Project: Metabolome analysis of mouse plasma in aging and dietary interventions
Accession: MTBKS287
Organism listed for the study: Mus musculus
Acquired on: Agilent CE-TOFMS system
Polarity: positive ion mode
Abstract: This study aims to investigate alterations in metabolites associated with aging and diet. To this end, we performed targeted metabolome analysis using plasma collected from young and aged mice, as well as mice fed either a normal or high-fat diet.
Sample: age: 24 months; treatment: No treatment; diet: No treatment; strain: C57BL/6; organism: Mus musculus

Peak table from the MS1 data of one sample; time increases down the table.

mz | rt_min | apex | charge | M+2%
487.365 | 48.39 | 3.0e3 | - | -
153.030 | 48.40 | 6.5e3 | - | -
66.653 | 48.41 | 4.5e3 | - | -
67.218 | 48.41 | 3.2e3 | - | -
66.851 | 48.42 | 3.6e3 | - | -
83.149 | 48.43 | 2.7e3 | - | -
355.280 | 48.45 | 5.7e3 | - | -
107.072 | 48.45 | 4.1e3 | - | -
66.296 | 48.46 | 8.0e3 | - | -
67.002 | 48.47 | 3.2e3 | - | -
66.019 | 48.49 | 8.9e3 | - | -
413.322 | 48.50 | 3.7e3 | - | -
65.780 | 48.52 | 1.3e4 | - | -
93.092 | 48.52 | 5.2e3 | - | -
66.794 | 48.52 | 3.8e3 | - | -
153.035 | 48.57 | 7.0e3 | - | -
67.171 | 48.57 | 3.7e3 | - | -
116.996 | 48.58 | 5.9e3 | - | -
162.995 | 48.58 | 4.3e3 | - | -
68.023 | 48.59 | 4.2e3 | - | -
55.037 | 48.61 | 1.1e4 | - | -
66.230 | 48.61 | 9.4e3 | - | -
66.286 | 48.61 | 7.4e3 | - | -
93.088 | 48.61 | 4.9e3 | - | -
66.389 | 48.62 | 6.4e3 | - | -
66.502 | 48.65 | 5.5e3 | - | -
66.024 | 48.66 | 9.1e3 | - | -
66.704 | 48.66 | 4.3e3 | - | -
66.728 | 48.67 | 4.2e3 | - | -
182.032 | 48.68 | 3.6e3 | - | -
87.081 | 48.68 | 2.6e3 | - | -
487.365 | 48.70 | 3.2e3 | - | -
64.980 | 48.75 | 2.6e3 | - | -
65.743 | 48.76 | 1.4e4 | - | -
93.092 | 48.76 | 5.6e3 | - | -
65.995 | 48.77 | 9.4e3 | - | -
66.709 | 48.78 | 4.2e3 | - | -
97.202 | 48.78 | 2.7e3 | - | -
66.159 | 48.79 | 1.3e4 | - | -
68.020 | 48.81 | 3.9e3 | - | -
133.035 | 48.88 | 1.3e4 | - | -
413.322 | 48.88 | 3.7e3 | - | -
65.977 | 48.92 | 9.2e3 | - | -
125.039 | 48.92 | 3.0e3 | - | -
162.990 | 48.93 | 4.0e3 | - | -
355.287 | 48.95 | 6.0e3 | - | -
68.023 | 48.98 | 4.1e3 | - | -
67.219 | 48.99 | 2.9e3 | - | -
66.983 | 49.01 | 3.1e3 | - | -
93.089 | 49.05 | 4.9e3 | - | -
162.995 | 49.06 | 4.9e3 | - | -
182.037 | 49.06 | 2.9e3 | - | -
487.358 | 49.07 | 3.1e3 | - | -
67.204 | 49.09 | 3.2e3 | - | -
297.245 | 49.10 | 2.6e3 | - | -
97.202 | 49.11 | 4.2e3 | - | -
66.973 | 49.11 | 3.4e3 | - | -
83.149 | 49.12 | 3.0e3 | - | -
66.024 | 49.13 | 8.9e3 | - | -
68.017 | 49.13 | 4.3e3 | - | -
64.018 | 49.18 | 3.5e3 | - | -
68.023 | 49.19 | 4.0e3 | - | -
65.902 | 49.20 | 1.1e4 | - | -
55.037 | 49.21 | 1.1e4 | - | -
93.092 | 49.22 | 5.1e3 | - | -
182.037 | 49.22 | 3.1e3 | - | -
66.253 | 49.26 | 8.4e3 | - | -
97.211 | 49.26 | 2.6e3 | - | -
68.018 | 49.27 | 3.9e3 | - | -
66.917 | 49.27 | 3.3e3 | - | -
93.053 | 49.29 | 4.9e3 | - | -
385.290 | 49.29 | 2.6e3 | - | -
66.417 | 49.30 | 6.2e3 | - | -
311.254 | 49.30 | 4.5e3 | - | -
133.039 | 49.31 | 1.2e4 | - | -
355.280 | 49.31 | 6.1e3 | - | -
66.483 | 49.31 | 5.4e3 | - | -
182.032 | 49.31 | 3.0e3 | - | -
65.986 | 49.32 | 9.5e3 | - | -
67.162 | 49.33 | 3.4e3 | - | -
66.159 | 49.38 | 1.3e4 | - | -
93.092 | 49.38 | 5.1e3 | - | -
64.023 | 49.39 | 3.1e3 | - | -
153.035 | 49.43 | 7.0e3 | - | -
68.023 | 49.43 | 4.2e3 | - | -
311.260 | 49.45 | 4.5e3 | - | -
66.474 | 49.46 | 5.4e3 | - | -
93.054 | 49.46 | 4.9e3 | - | -
162.990 | 49.46 | 4.0e3 | - | -
182.037 | 49.46 | 3.1e3 | - | -
93.088 | 49.48 | 4.7e3 | - | -
203.078 | 49.48 | 2.6e3 | - | -
66.024 | 49.51 | 9.1e3 | - | -
66.277 | 49.51 | 7.8e3 | - | -
93.050 | 49.53 | 5.2e3 | - | -
67.209 | 49.53 | 3.2e3 | - | -
75.080 | 49.55 | 6.0e3 | - | -
93.092 | 49.55 | 4.8e3 | - | -
68.019 | 49.55 | 4.1e3 | - | -
413.329 | 49.55 | 3.3e3 | - | -
55.037 | 49.56 | 1.1e4 | - | -
67.171 | 49.56 | 3.6e3 | - | -
487.358 | 49.56 | 3.0e3 | - | -
87.080 | 49.56 | 2.7e3 | - | -
67.332 | 49.56 | 2.6e3 | - | -
66.305 | 49.57 | 7.1e3 | - | -
487.365 | 49.57 | 2.9e3 | - | -
65.996 | 49.58 | 9.1e3 | - | -
66.460 | 49.59 | 6.0e3 | - | -
67.011 | 49.59 | 3.2e3 | - | -
64.919 | 49.61 | 2.6e3 | - | -
68.076 | 49.62 | 2.8e3 | - | -
65.953 | 49.63 | 9.7e3 | - | -
153.030 | 49.63 | 6.5e3 | - | -
66.883 | 49.65 | 3.9e3 | - | -
133.035 | 49.67 | 1.3e4 | - | -
68.020 | 49.68 | 4.4e3 | - | -
135.027 | 49.68 | 3.4e3 | - | -
66.028 | 49.69 | 8.8e3 | - | -
65.925 | 49.70 | 1.0e4 | - | -
66.728 | 49.70 | 4.1e3 | - | -
93.054 | 49.71 | 5.0e3 | - | -
413.322 | 49.71 | 3.6e3 | - | -
67.237 | 49.71 | 2.9e3 | - | -
65.864 | 49.73 | 1.1e4 | - | -
152.047 | 49.76 | 2.7e3 | - | -
83.149 | 49.76 | 2.7e3 | - | -
75.082 | 49.80 | 6.7e3 | - | -
325.278 | 49.80 | 3.5e3 | - | -
66.610 | 49.81 | 4.9e3 | - | -
116.996 | 49.82 | 6.0e3 | - | -
93.088 | 49.82 | 4.8e3 | - | -
66.502 | 49.86 | 5.3e3 | - | -
133.039 | 49.87 | 1.2e4 | - | -
87.083 | 49.88 | 2.6e3 | - | -
93.091 | 49.90 | 5.5e3 | - | -
311.260 | 49.90 | 4.3e3 | - | -
66.944 | 49.90 | 3.4e3 | - | -
66.794 | 49.95 | 3.8e3 | - | -
67.025 | 49.98 | 3.4e3 | - | -
125.039 | 49.98 | 2.8e3 | - | -
66.389 | 50.00 | 6.3e3 | - | -
413.330 | 50.00 | 3.3e3 | - | -
311.254 | 50.01 | 4.7e3 | - | -
68.997 | 50.07 | 5.9e3 | - | -
355.287 | 50.07 | 5.2e3 | - | -
83.149 | 50.09 | 2.7e3 | - | -
66.483 | 50.10 | 5.5e3 | - | -
65.794 | 50.11 | 1.3e4 | - | -
93.088 | 50.12 | 4.7e3 | - | -
66.653 | 50.12 | 4.5e3 | - | -
64.979 | 50.12 | 2.8e3 | - | -
183.215 | 50.13 | 2.6e3 | - | -
133.039 | 50.15 | 1.3e4 | - | -
69.000 | 50.16 | 5.3e3 | - | -
122.059 | 50.16 | 3.3e3 | - | -
66.159 | 50.17 | 1.3e4 | - | -
311.259 | 50.17 | 4.2e3 | - | -
413.330 | 50.17 | 3.2e3 | - | -
153.034 | 50.19 | 6.9e3 | - | -
66.024 | 50.20 | 9.3e3 | - | -
116.996 | 50.20 | 5.6e3 | - | -
355.286 | 50.21 | 5.6e3 | - | -
66.935 | 50.22 | 3.6e3 | - | -
297.244 | 50.25 | 2.7e3 | - | -
65.958 | 50.26 | 9.6e3 | - | -
66.709 | 50.26 | 4.3e3 | - | -
67.389 | 50.26 | 2.6e3 | - | -
55.037 | 50.31 | 1.1e4 | - | -
65.977 | 50.31 | 9.4e3 | - | -
93.092 | 50.31 | 5.3e3 | - | -
153.031 | 50.32 | 6.7e3 | - | -
67.223 | 50.32 | 3.0e3 | - | -
64.960 | 50.33 | 2.6e3 | - | -
134.997 | 50.35 | 6.0e3 | - | -
116.990 | 50.35 | 5.7e3 | - | -
135.027 | 50.35 | 3.4e3 | - | -
66.992 | 50.35 | 3.3e3 | - | -
311.260 | 50.36 | 4.3e3 | - | -
182.038 | 50.38 | 2.7e3 | - | -
66.253 | 50.39 | 7.9e3 | - | -
66.211 | 50.41 | 8.4e3 | - | -
66.954 | 50.41 | 3.4e3 | - | -
116.996 | 50.42 | 5.3e3 | - | -
182.032 | 50.42 | 3.0e3 | - | -
162.995 | 50.43 | 4.2e3 | - | -
64.019 | 50.43 | 3.5e3 | - | -
133.035 | 50.45 | 1.2e4 | - | -
66.211 | 50.45 | 8.4e3 | - | -
66.230 | 50.45 | 8.4e3 | - | -
65.869 | 50.46 | 1.1e4 | - | -
66.818 | 50.46 | 3.7e3 | - | -
66.028 | 50.47 | 8.9e3 | - | -
66.907 | 50.47 | 3.5e3 | - | -
311.254 | 50.48 | 4.6e3 | - | -
182.037 | 50.49 | 3.4e3 | - | -
68.075 | 50.49 | 2.6e3 | - | -
153.034 | 50.50 | 7.1e3 | - | -
66.624 | 50.50 | 4.6e3 | - | -
487.358 | 50.50 | 3.2e3 | - | -
